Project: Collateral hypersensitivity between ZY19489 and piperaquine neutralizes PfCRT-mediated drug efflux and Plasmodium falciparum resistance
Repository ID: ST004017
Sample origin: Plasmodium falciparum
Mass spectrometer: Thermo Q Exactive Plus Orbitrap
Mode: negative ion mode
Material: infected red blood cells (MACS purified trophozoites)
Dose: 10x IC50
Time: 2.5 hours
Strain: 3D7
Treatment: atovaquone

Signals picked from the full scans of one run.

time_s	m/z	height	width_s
467	274.153	8.4e4	13
467	214.114	5.9e4	13
468	272.156	1.2e5	15
468	264.138	1.2e5	10
468	146.033	1.1e5	11
468	146.867	7.9e4	9
469	260.155	1.7e5	8
470	144.870	9.4e4	9
470	194.096	6.3e4	15
471	144.067	1.5e5	67
471	116.036	8.8e4	79
471	117.020	8.4e4	8
471	187.098	6.6e4	13
471	262.122	6.1e4	8
473	113.036	4.6e5	5
473	233.078	1.2e5	5
473	201.803	1.1e5	15
473	193.816	5.9e4	15
473	203.068	6.8e4	5
474	136.027	2.7e5	5
474	252.881	5.6e4	7
474	134.048	2.6e5	433
474	125.001	1.1e5	6
474	183.026	6.8e4	5
475	186.046	5.0e5	4
475	134.031	3.4e5	5
475	181.030	2.0e5	6
475	190.053	1.7e5	6
475	149.047	1.3e5	87
475	180.034	9.9e4	6
475	161.024	9.6e4	6
475	149.043	7.3e4	6
475	205.031	7.0e4	6
475	147.027	5.6e4	6
476	179.034	5.2e5	6
476	178.038	2.6e5	6
476	114.025	2.5e5	6
476	179.056	2.4e5	4
476	217.053	1.3e5	4
476	189.058	1.0e5	6
476	159.028	5.5e4	6
476	133.032	5.3e5	6
476	201.039	5.3e5	5
476	171.028	4.6e5	6
476	146.983	3.8e5	7
476	148.980	1.2e5	6
476	132.035	1.2e5	6
476	202.039	8.3e4	7
476	177.039	6.5e4	7
476	191.037	6.2e4	82
477	228.965	1.1e5	7
477	157.012	1.1e5	7
477	268.984	8.9e4	7
477	343.021	6.8e4	6
479	105.020	7.1e4	81
479	94.981	6.9e4	4
481	164.012	1.7e5	5
482	144.031	3.8e5	5
482	185.994	1.1e5	5
482	210.039	9.0e4	5
482	126.020	7.6e4	5
483	140.994	8.5e4	19
484	116.973	1.3e5	24
484	155.012	1.1e5	36
486	154.015	8.9e4	39
488	152.019	2.7e5	76
489	153.016	3.5e5	76
489	133.051	1.9e5	6
493	211.002	1.5e5	8
493	290.044	5.8e4	7
493	334.034	4.5e5	8
494	147.030	7.9e4	6
495	229.012	2.2e5	9
495	325.116	1.0e5	12
495	157.012	5.8e4	76
497	117.056	1.3e5	109
497	178.973	7.4e4	56
497	109.009	5.5e4	63
498	110.986	8.4e4	6
498	239.130	6.9e4	73
502	176.038	1.9e5	95
503	145.087	4.4e5	128
503	175.042	1.7e5	80
503	101.005	7.7e4	78
503	225.114	5.6e4	4
504	150.024	9.2e4	71
504	185.044	8.4e4	73
504	197.023	8.4e4	71
505	223.021	1.7e5	98
505	247.094	8.3e4	6
507	219.144	7.5e4	37
510	171.140	2.3e5	242
511	151.020	1.2e5	73
511	112.986	1.2e5	95
511	165.039	6.2e4	72
512	151.023	1.3e5	78
512	196.027	7.5e4	73
514	133.051	1.2e5	7
514	225.114	5.5e4	8
518	134.048	2.2e5	7
